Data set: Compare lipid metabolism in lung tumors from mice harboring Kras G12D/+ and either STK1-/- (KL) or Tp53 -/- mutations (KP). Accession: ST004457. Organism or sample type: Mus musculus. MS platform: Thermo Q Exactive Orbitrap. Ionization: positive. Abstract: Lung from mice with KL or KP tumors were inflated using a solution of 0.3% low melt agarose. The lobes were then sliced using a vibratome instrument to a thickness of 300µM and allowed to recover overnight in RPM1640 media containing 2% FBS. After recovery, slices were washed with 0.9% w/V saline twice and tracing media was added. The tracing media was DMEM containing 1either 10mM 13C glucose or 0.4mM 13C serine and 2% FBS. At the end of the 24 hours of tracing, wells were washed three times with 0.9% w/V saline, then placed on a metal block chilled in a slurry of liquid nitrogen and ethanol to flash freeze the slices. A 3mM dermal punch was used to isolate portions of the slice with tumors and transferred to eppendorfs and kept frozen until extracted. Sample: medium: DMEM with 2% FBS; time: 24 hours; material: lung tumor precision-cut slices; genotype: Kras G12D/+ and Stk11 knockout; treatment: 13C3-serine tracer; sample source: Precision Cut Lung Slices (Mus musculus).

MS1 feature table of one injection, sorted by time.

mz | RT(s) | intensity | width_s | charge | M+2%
269.247 | 465 | 6.7e6 | 5 | 1 | 2
545.360 | 465 | 1.6e6 | 6 | 1 | -
401.266 | 465 | 1.4e6 | 3 | 1 | 8
380.337 | 466 | 3.2e6 | 5 | 1 | -
518.301 | 467 | 1.7e6 | 8 | 1 | 9
628.499 | 467 | 9.1e5 | 5 | 1 | 11
389.268 | 467 | 9.8e5 | 5 | - | -
537.368 | 468 | 8.0e6 | 6 | 1 | 5
520.316 | 469 | 2.2e6 | 6 | 1 | -
514.380 | 469 | 1.3e6 | 7 | - | -
556.397 | 470 | 8.0e6 | 6 | 1 | 6
532.365 | 470 | 2.1e6 | 4 | 1 | -
426.357 | 470 | 8.3e5 | 8 | - | -
530.324 | 471 | 6.9e6 | 5 | 1 | -
578.379 | 471 | 2.7e6 | 6 | 1 | 6
552.306 | 471 | 7.4e5 | 4 | 1 | -
327.232 | 471 | 2.0e6 | 5 | 1 | -
570.353 | 472 | 1.2e6 | 8 | - | -
584.473 | 472 | 1.2e6 | 5 | 1 | 9
548.371 | 473 | 9.3e6 | 5 | 1 | 6
333.300 | 473 | 7.8e5 | 6 | 1 | -
350.326 | 473 | 8.0e5 | 7 | - | -
341.247 | 474 | 2.4e6 | 6 | 1 | -
514.350 | 474 | 2.2e6 | 5 | 1 | 7
422.303 | 474 | 8.9e5 | 6 | 1 | -
441.307 | 474 | 8.1e5 | 6 | - | -
337.274 | 475 | 2.5e6 | 5 | 1 | -
468.308 | 475 | 2.4e6 | 7 | 1 | 7
343.295 | 475 | 1.6e6 | 35 | - | -
530.405 | 475 | 1.6e6 | 5 | 1 | 7
263.237 | 476 | 2.2e6 | 6 | 1 | -
355.284 | 476 | 4.3e6 | 6 | 1 | -
317.269 | 476 | 1.2e6 | 5 | 1 | -
379.284 | 477 | 6.3e6 | 6 | 1 | 4
299.258 | 477 | 1.3e6 | 6 | 1 | -
462.295 | 477 | 3.3e6 | 8 | 1 | -
287.237 | 477 | 1.2e6 | 6 | 1 | -
305.247 | 477 | 1.0e6 | 7 | 1 | -
396.311 | 477 | 7.9e5 | 6 | 1 | -
401.266 | 478 | 2.6e6 | 5 | 1 | -
377.266 | 478 | 2.3e6 | 6 | 1 | -
540.447 | 478 | 1.4e6 | 5 | 1 | -
476.254 | 478 | 8.6e5 | 9 | - | -
339.250 | 478 | 1.1e6 | 5 | 1 | -
506.324 | 479 | 9.5e5 | 5 | 1 | -
365.277 | 479 | 7.6e5 | 5 | 1 | -
327.227 | 479 | 2.2e6 | 4 | 1 | -
528.343 | 479 | 9.5e5 | 5 | 1 | -
620.409 | 479 | 8.7e5 | 6 | 1 | -
506.361 | 480 | 3.6e6 | 6 | 1 | -
674.463 | 480 | 8.0e5 | 5 | 1 | 8
530.358 | 481 | 1.6e6 | 5 | 1 | -
508.377 | 482 | 5.4e6 | 6 | 1 | 5
546.353 | 484 | 9.2e6 | 6 | 1 | 5
1061.565 | 485 | 8.8e5 | 5 | 1 | 23
1037.565 | 486 | 1.4e6 | 5 | 1 | 27
1013.565 | 486 | 1.9e6 | 5 | 1 | 20
691.313 | 486 | 1.1e6 | 5 | 1 | 12
1182.651 | 486 | 8.0e5 | 5 | 1 | 22
1290.631 | 487 | 4.5e6 | 4 | 1 | 32
947.554 | 487 | 4.2e6 | 5 | 1 | 17
669.331 | 487 | 3.8e6 | 5 | 1 | 9
686.358 | 487 | 3.7e6 | 5 | 1 | 9
972.481 | 487 | 2.4e6 | 4 | 2 | -
1295.586 | 487 | 2.2e6 | 4 | 1 | 31
974.959 | 487 | 1.5e6 | 4 | 2 | -
656.808 | 487 | 1.2e6 | 5 | 2 | -
1291.133 | 487 | 1.1e6 | 3 | 1 | -
1273.604 | 487 | 1.0e6 | 4 | 1 | 25
581.243 | 487 | 1.0e6 | 5 | 1 | 9
697.361 | 487 | 5.0e6 | 5 | 1 | 7
696.354 | 487 | 4.6e6 | 7 | - | -
675.261 | 487 | 1.7e6 | 7 | 1 | 6
678.471 | 490 | 9.1e5 | 9 | 1 | -
504.307 | 490 | 2.5e6 | 6 | 1 | 9
963.642 | 490 | 1.1e6 | 4 | 1 | 26
622.408 | 491 | 1.4e6 | 7 | 1 | 7
501.340 | 494 | 1.1e6 | 5 | 1 | 5
550.386 | 496 | 1.0e6 | 6 | 1 | 6
628.356 | 498 | 8.4e5 | 6 | 1 | -
642.515 | 498 | 8.4e5 | 6 | 1 | 9
562.327 | 498 | 5.3e6 | 6 | 1 | 6
1069.717 | 498 | 4.5e6 | 4 | 1 | 20
808.034 | 498 | 9.0e5 | 3 | 2 | -
583.419 | 499 | 2.2e6 | 7 | - | -
506.360 | 499 | 7.4e5 | 7 | 1 | 23
828.538 | 500 | 8.3e5 | 7 | 1 | -
1027.670 | 502 | 1.4e6 | 5 | 1 | 20
1005.688 | 502 | 2.1e6 | 6 | 1 | 23
598.489 | 502 | 1.0e6 | 5 | 1 | 9
600.402 | 503 | 9.2e5 | 5 | 1 | -
504.306 | 503 | 5.9e6 | 7 | 1 | 8
985.623 | 503 | 2.9e6 | 6 | 1 | 25
703.538 | 503 | 8.5e5 | 6 | 1 | 14
680.450 | 504 | 3.4e6 | 5 | 1 | 8
1444.959 | 504 | 8.9e5 | 5 | 1 | 53
523.325 | 506 | 3.6e6 | 5 | 1 | -
669.332 | 506 | 2.5e6 | 5 | 1 | 9
683.544 | 507 | 9.1e6 | 5 | 1 | 11
550.387 | 509 | 4.4e6 | 6 | 1 | 5
554.463 | 509 | 9.7e5 | 5 | 1 | 6
543.419 | 513 | 3.0e6 | 5 | 1 | 5
600.403 | 514 | 2.2e6 | 5 | 1 | 7
570.401 | 516 | 1.2e6 | 5 | 1 | 6
735.575 | 522 | 1.1e6 | 4 | 1 | 11
899.711 | 523 | 1.5e6 | 9 | 1 | 17
849.695 | 523 | 1.5e6 | 6 | 1 | 16
905.758 | 523 | 1.2e6 | 8 | 1 | 20
973.727 | 523 | 1.1e6 | 10 | 1 | 23
825.695 | 523 | 1.1e6 | 6 | 1 | 15
530.358 | 524 | 9.4e5 | 7 | 1 | -
830.555 | 525 | 1.4e6 | 6 | 1 | 11
508.377 | 526 | 5.0e6 | 7 | 1 | 4
803.658 | 527 | 4.9e6 | 5 | 1 | 13
565.400 | 527 | 2.4e6 | 7 | 1 | 5
538.387 | 527 | 2.0e6 | 6 | 1 | 5
628.195 | 527 | 1.0e6 | 5 | 1 | 26
508.412 | 528 | 3.3e6 | 6 | 1 | 4
576.402 | 528 | 8.5e5 | 6 | 1 | 7
510.392 | 528 | 4.2e6 | 6 | 1 | 4
532.374 | 529 | 7.6e5 | 6 | 1 | -
699.497 | 532 | 1.5e6 | 6 | 1 | 9
501.371 | 533 | 2.6e6 | 6 | 1 | 5
523.353 | 533 | 8.2e5 | 6 | 1 | -
931.652 | 533 | 1.4e6 | 4 | 1 | -
654.332 | 536 | 1.2e6 | 5 | 1 | -
637.306 | 536 | 8.4e5 | 5 | 1 | 7
720.518 | 539 | 3.5e6 | 6 | 1 | 6
828.539 | 539 | 1.3e6 | 10 | 1 | -
673.590 | 542 | 1.6e6 | 14 | 1 | 13
722.534 | 546 | 7.8e5 | 9 | 1 | 10
731.570 | 548 | 1.3e6 | 6 | 1 | 11
707.526 | 548 | 7.5e5 | 6 | 1 | 31
746.533 | 552 | 1.5e6 | 7 | 1 | -
793.628 | 554 | 1.2e6 | 4 | 1 | 13
771.646 | 554 | 1.5e6 | 4 | 1 | 12
552.402 | 556 | 2.4e6 | 6 | 1 | 5
790.559 | 557 | 3.0e6 | 18 | 1 | -
812.543 | 558 | 7.7e5 | 37 | - | -
948.330 | 558 | 8.3e5 | 5 | 1 | 12
657.235 | 562 | 1.1e6 | 5 | 1 | 6
578.418 | 563 | 1.7e6 | 5 | 1 | 7
598.431 | 564 | 1.3e6 | 6 | 1 | 8
628.433 | 564 | 1.0e6 | 5 | 1 | 9
697.595 | 565 | 7.4e5 | 6 | 1 | -
739.606 | 566 | 2.3e6 | 4 | 1 | 11
734.533 | 567 | 2.2e6 | 7 | 1 | 6
536.371 | 568 | 8.7e5 | 6 | 1 | -
772.548 | 569 | 1.9e6 | 6 | 1 | -
788.543 | 570 | 3.2e6 | 6 | 1 | -
508.436 | 571 | 2.0e6 | 6 | 1 | 5
702.213 | 572 | 1.1e6 | 5 | 1 | 35
557.209 | 575 | 8.2e6 | 5 | 1 | 4
562.164 | 575 | 9.7e5 | 5 | 1 | -
604.433 | 580 | 2.9e6 | 6 | 1 | 6
825.694 | 580 | 1.3e6 | 54 | 1 | -
974.728 | 580 | 1.3e6 | 60 | - | -
622.444 | 580 | 1.1e6 | 10 | 1 | 9
718.501 | 581 | 8.1e5 | 6 | 1 | -
758.533 | 581 | 8.0e5 | 6 | 1 | -
536.407 | 581 | 1.0e6 | 6 | 1 | -
722.533 | 582 | 2.2e6 | 6 | 1 | 10
538.423 | 584 | 9.2e5 | 5 | 1 | -
562.386 | 584 | 1.1e6 | 5 | 1 | 8
770.530 | 585 | 2.3e6 | 6 | 1 | -
814.559 | 586 | 1.6e6 | 8 | 1 | 10
720.517 | 587 | 9.8e5 | 6 | 1 | -
606.476 | 589 | 5.2e6 | 5 | 1 | 6
750.564 | 589 | 3.7e6 | 10 | 1 | 11
628.458 | 589 | 7.8e5 | 6 | 1 | -
803.543 | 589 | 3.1e6 | 4 | 1 | 13
673.589 | 592 | 3.0e6 | 28 | 1 | -
744.517 | 592 | 2.6e6 | 7 | 1 | -
899.710 | 593 | 2.5e6 | 62 | 1 | -
929.756 | 593 | 8.3e5 | 62 | - | -
849.694 | 593 | 2.1e6 | 68 | 1 | -
973.725 | 593 | 1.9e6 | 61 | - | -
905.756 | 594 | 2.0e6 | 61 | 1 | 22
689.436 | 596 | 3.9e6 | 5 | 1 | 8
684.481 | 596 | 3.2e6 | 5 | 1 | 9
667.454 | 596 | 2.3e6 | 5 | 1 | 9
746.533 | 597 | 5.6e6 | 25 | 1 | -
576.465 | 598 | 8.5e5 | 8 | 1 | -
606.449 | 600 | 1.7e6 | 6 | 1 | 8
832.958 | 601 | 7.6e5 | 4 | 2 | -
860.314 | 601 | 1.5e6 | 5 | 1 | 12
512.197 | 601 | 8.0e5 | 5 | 1 | -
764.575 | 601 | 7.4e5 | 8 | 1 | 16
767.927 | 602 | 7.7e5 | 5 | 2 | -
620.491 | 602 | 1.3e6 | 4 | 1 | -
858.527 | 602 | 9.3e5 | 5 | 1 | -
823.490 | 603 | 9.8e5 | 5 | 1 | -
1153.720 | 603 | 8.1e5 | 6 | 1 | 25
1518.853 | 604 | 2.3e6 | 5 | 1 | 40
711.647 | 604 | 1.4e6 | 4 | 1 | 13
762.564 | 605 | 6.9e6 | 5 | 1 | -
722.532 | 605 | 5.3e6 | 5 | 1 | 11
759.929 | 605 | 2.1e6 | 6 | 2 | -
1540.834 | 605 | 1.8e6 | 6 | 1 | 42
1065.704 | 605 | 1.4e6 | 6 | 1 | 27
657.234 | 605 | 8.2e6 | 5 | 1 | 7
510.451 | 605 | 6.2e6 | 6 | 1 | 5
862.624 | 605 | 4.2e6 | 6 | 1 | 18
750.565 | 606 | 1.4e6 | 10 | 1 | 12
710.496 | 606 | 7.4e6 | 6 | 1 | 9
693.470 | 606 | 5.0e6 | 6 | 1 | 8
715.452 | 606 | 4.5e6 | 7 | 1 | 11
580.433 | 607 | 4.4e6 | 6 | 1 | 7
775.567 | 608 | 2.2e6 | 13 | - | -
694.501 | 609 | 8.4e6 | 6 | 1 | 9
776.232 | 609 | 1.1e6 | 4 | 1 | 43
774.564 | 610 | 4.6e6 | 13 | - | -
872.528 | 610 | 1.5e6 | 5 | 1 | -
538.386 | 610 | 1.0e6 | 5 | 1 | -
855.502 | 610 | 9.9e5 | 5 | 1 | 14
775.490 | 611 | 3.7e6 | 5 | 1 | 13
810.528 | 611 | 2.7e6 | 6 | 1 | 9
822.564 | 611 | 2.5e6 | 8 | 1 | -
793.501 | 611 | 2.0e6 | 6 | 1 | 13
815.483 | 611 | 1.7e6 | 5 | 1 | 13
757.480 | 611 | 1.6e6 | 5 | 1 | 12
566.441 | 611 | 1.2e6 | 5 | 1 | -
674.592 | 611 | 7.9e5 | 9 | - | -
571.472 | 611 | 3.6e6 | 5 | 1 | 8
824.528 | 611 | 1.5e6 | 6 | 1 | 13
829.483 | 611 | 8.0e5 | 5 | 1 | -
808.505 | 611 | 7.9e5 | 5 | 1 | -
668.634 | 612 | 4.4e6 | 49 | 1 | 14
848.528 | 612 | 1.7e6 | 5 | 1 | 13
1169.715 | 612 | 1.6e6 | 5 | 1 | 24
751.490 | 612 | 1.1e6 | 6 | 1 | -
545.456 | 613 | 3.3e6 | 5 | 1 | -
734.497 | 613 | 1.5e6 | 5 | 1 | -
717.470 | 613 | 8.7e5 | 5 | 1 | -
762.528 | 613 | 7.9e5 | 6 | 1 | -
727.490 | 613 | 1.4e6 | 5 | 1 | 14
709.480 | 613 | 1.4e6 | 5 | 1 | -
745.501 | 613 | 1.0e6 | 6 | 1 | -
816.576 | 613 | 9.2e5 | 5 | 1 | -
1153.721 | 614 | 1.9e6 | 5 | 1 | 32
722.533 | 614 | 6.2e6 | 5 | 1 | 10
509.456 | 614 | 1.3e6 | 5 | 1 | -
1156.739 | 614 | 8.4e5 | 5 | 1 | 34
820.548 | 615 | 4.1e6 | 6 | 1 | -
741.467 | 615 | 3.6e6 | 7 | 1 | 8
632.464 | 615 | 1.5e6 | 6 | 1 | -
564.402 | 615 | 1.4e6 | 5 | 1 | 11
788.579 | 615 | 9.7e5 | 6 | 1 | -
698.475 | 615 | 9.2e5 | 6 | 1 | -
988.941 | 616 | 2.0e6 | 9 | 1 | -
647.512 | 616 | 8.7e5 | 6 | 1 | 20
595.472 | 616 | 2.6e6 | 5 | 1 | -
784.513 | 616 | 1.9e6 | 5 | 1 | -
767.484 | 616 | 1.1e6 | 8 | 1 | -
697.657 | 617 | 4.3e6 | 5 | 1 | 13
674.476 | 617 | 1.4e6 | 8 | 1 | -
841.642 | 617 | 9.6e5 | 5 | 1 | -
719.485 | 617 | 8.9e6 | 8 | 1 | 9
889.499 | 618 | 4.4e6 | 10 | 1 | 16
814.559 | 618 | 2.0e6 | 11 | 1 | -
898.543 | 618 | 1.8e6 | 7 | 1 | -
743.486 | 618 | 1.2e6 | 6 | 1 | -
831.495 | 618 | 7.5e6 | 5 | 1 | 12
760.512 | 618 | 2.1e6 | 5 | 1 | -
893.324 | 619 | 1.3e6 | 6 | 1 | 13
881.517 | 619 | 1.1e6 | 6 | 1 | -
528.192 | 619 | 9.4e5 | 5 | 1 | -
796.548 | 620 | 6.0e6 | 6 | 1 | -
843.517 | 620 | 5.5e6 | 6 | 1 | 15
807.495 | 620 | 3.5e6 | 5 | 1 | 17
850.542 | 620 | 2.0e6 | 14 | 1 | -
865.498 | 620 | 1.8e6 | 6 | 1 | -
536.467 | 621 | 3.5e6 | 6 | 1 | 8
819.517 | 622 | 9.2e6 | 5 | 1 | 15
772.548 | 622 | 8.0e6 | 7 | 1 | 9
783.495 | 622 | 6.3e6 | 5 | 1 | 15
841.499 | 622 | 3.1e6 | 6 | 1 | -
672.457 | 622 | 1.6e6 | 5 | 1 | -
590.480 | 622 | 1.3e6 | 5 | 1 | -
750.564 | 622 | 8.9e6 | 6 | 1 | 12
590.195 | 622 | 1.1e6 | 5 | 1 | -
752.507 | 622 | 1.0e6 | 5 | - | -
756.517 | 623 | 1.6e6 | 7 | 1 | -
1171.731 | 623 | 9.2e5 | 5 | 1 | 37
788.544 | 623 | 2.6e6 | 5 | 1 | -
753.506 | 624 | 5.3e6 | 6 | 1 | -
771.517 | 624 | 2.5e6 | 6 | 1 | 13
547.519 | 624 | 1.4e6 | 5 | 1 | -
810.527 | 624 | 5.2e6 | 6 | 1 | -
621.487 | 624 | 4.8e6 | 7 | 1 | 9
535.472 | 624 | 3.0e6 | 7 | 1 | -
793.501 | 624 | 3.0e6 | 6 | 1 | -
735.495 | 624 | 2.7e6 | 5 | 1 | 12
724.512 | 624 | 1.2e6 | 7 | - | -
540.503 | 625 | 5.3e6 | 5 | 1 | -
729.543 | 625 | 1.6e6 | 5 | 1 | -
791.483 | 625 | 1.0e6 | 5 | 1 | -
724.491 | 625 | 8.4e5 | 9 | 1 | -
685.480 | 626 | 2.7e6 | 5 | 1 | 9
721.501 | 626 | 2.3e6 | 6 | 1 | 13
703.490 | 626 | 1.9e6 | 5 | 1 | 11
992.739 | 626 | 9.6e5 | 9 | 1 | 22
874.543 | 626 | 6.4e6 | 5 | 1 | -
767.483 | 626 | 5.6e6 | 6 | 1 | -
798.564 | 626 | 3.9e6 | 13 | 1 | -
934.640 | 626 | 1.8e6 | 5 | 1 | 23
1489.995 | 626 | 1.4e6 | 5 | 1 | -
721.520 | 626 | 1.3e6 | 7 | - | -
732.553 | 626 | 1.0e6 | 39 | - | -
632.464 | 627 | 9.6e6 | 6 | 1 | 8
673.527 | 627 | 7.7e6 | 6 | 1 | 9
857.517 | 627 | 4.7e6 | 6 | 1 | -
851.521 | 627 | 2.7e6 | 5 | 1 | -
725.513 | 627 | 1.5e6 | 9 | 1 | -
948.559 | 627 | 1.4e6 | 5 | 1 | 15
1511.977 | 627 | 1.0e6 | 5 | 1 | -
880.775 | 627 | 1.0e6 | 14 | - | -
692.522 | 628 | 1.8e6 | 5 | 1 | 13
874.785 | 628 | 4.4e6 | 28 | 1 | 21
924.559 | 628 | 3.4e6 | 5 | 1 | 17
886.560 | 628 | 3.0e6 | 6 | 1 | -
833.517 | 628 | 1.9e6 | 14 | 1 | 17
907.532 | 628 | 1.6e6 | 5 | 1 | 17
869.533 | 628 | 1.3e6 | 5 | 1 | -
1225.741 | 628 | 1.1e6 | 8 | 1 | -
994.785 | 628 | 7.7e5 | 13 | - | -
695.502 | 629 | 1.3e6 | 2 | 1 | -
944.769 | 629 | 1.0e6 | 13 | - | -
876.559 | 630 | 3.4e6 | 7 | - | -
885.547 | 630 | 2.5e6 | 5 | - | -
859.533 | 630 | 2.3e6 | 8 | - | -
1461.961 | 630 | 9.8e5 | 5 | 1 | -
733.442 | 630 | 9.6e5 | 4 | - | -
863.563 | 630 | 7.7e5 | 11 | 1 | -
717.467 | 631 | 9.1e6 | 5 | 1 | 8
1411.946 | 631 | 4.8e6 | 4 | 1 | 35
1439.980 | 631 | 2.9e6 | 5 | 1 | -
754.533 | 631 | 9.9e5 | 5 | 1 | -
594.449 | 631 | 8.1e5 | 5 | 1 | -
1406.991 | 631 | 1.7e6 | 4 | 1 | 35
827.522 | 631 | 1.3e6 | 11 | 1 | 24
860.543 | 632 | 5.7e6 | 6 | 1 | -
671.503 | 632 | 3.1e6 | 6 | 1 | 11
776.580 | 632 | 2.7e6 | 13 | 1 | 12
843.516 | 632 | 2.3e6 | 7 | 1 | -
715.522 | 632 | 1.0e6 | 5 | 1 | -
786.528 | 633 | 9.1e6 | 6 | 1 | -
769.501 | 633 | 5.1e6 | 6 | 1 | -
1503.996 | 633 | 1.7e6 | 4 | 1 | 53
1370.970 | 633 | 1.4e6 | 5 | 1 | 35
797.523 | 633 | 1.2e6 | 5 | - | -
818.502 | 633 | 7.6e5 | 15 | - | -
759.495 | 633 | 6.8e6 | 5 | 1 | 13
856.512 | 633 | 7.8e5 | 8 | - | -
826.543 | 634 | 9.7e6 | 6 | 1 | 13
836.543 | 634 | 6.9e6 | 5 | 1 | -
831.498 | 634 | 9.5e5 | 6 | - | -
795.517 | 634 | 9.6e6 | 6 | 1 | -
647.503 | 634 | 5.1e6 | 6 | 1 | -
819.517 | 634 | 2.7e6 | 5 | 1 | -
800.580 | 634 | 1.7e6 | 8 | 1 | -
817.498 | 634 | 1.5e6 | 6 | - | -
750.527 | 634 | 1.4e6 | 5 | 1 | -
733.501 | 634 | 9.5e5 | 5 | - | -
708.480 | 634 | 7.5e5 | 7 | - | -
711.495 | 635 | 6.3e6 | 5 | - | -
747.517 | 635 | 5.3e6 | 5 | 1 | 12
729.506 | 635 | 5.1e6 | 5 | 1 | 13
680.522 | 635 | 3.3e6 | 6 | 1 | -
561.487 | 635 | 3.2e6 | 6 | 1 | 8
764.544 | 635 | 1.7e6 | 5 | 1 | -
623.385 | 635 | 1.7e6 | 4 | 1 | -
753.506 | 635 | 3.7e6 | 5 | 1 | -
793.499 | 635 | 3.0e6 | 4 | 1 | -
720.517 | 636 | 4.3e6 | 5 | - | -
566.454 | 636 | 1.2e6 | 6 | 1 | -
1437.961 | 636 | 1.1e6 | 3 | 1 | -
832.513 | 636 | 9.9e5 | 6 | - | -
1540.008 | 636 | 7.6e5 | 8 | 1 | -
802.595 | 636 | 7.6e5 | 20 | 1 | -
1415.980 | 636 | 3.5e6 | 4 | 1 | 44
735.563 | 636 | 1.5e6 | 7 | 1 | -
1530.011 | 636 | 1.4e6 | 4 | 1 | 50
1509.038 | 636 | 1.3e6 | 5 | 1 | -
1513.993 | 636 | 1.2e6 | 5 | 1 | -
642.436 | 636 | 1.1e6 | 5 | 1 | -
661.527 | 636 | 1.1e6 | 4 | 1 | -
1492.010 | 637 | 6.8e6 | 4 | 1 | 53
774.564 | 637 | 5.1e6 | 14 | 1 | -
1516.009 | 637 | 1.9e6 | 4 | 1 | -
743.482 | 637 | 9.4e6 | 5 | 1 | 5
1463.977 | 637 | 5.7e6 | 4 | 1 | 53
741.536 | 637 | 3.7e6 | 6 | 1 | -
734.496 | 638 | 6.6e6 | 10 | 1 | 20
1420.985 | 638 | 2.8e6 | 5 | 1 | 46
759.458 | 638 | 1.2e6 | 5 | 1 | -
1454.993 | 638 | 1.2e6 | 5 | 1 | 39
685.479 | 638 | 8.4e5 | 7 | - | -
752.543 | 638 | 7.5e5 | 7 | - | -
1459.022 | 638 | 6.8e6 | 5 | 1 | 38
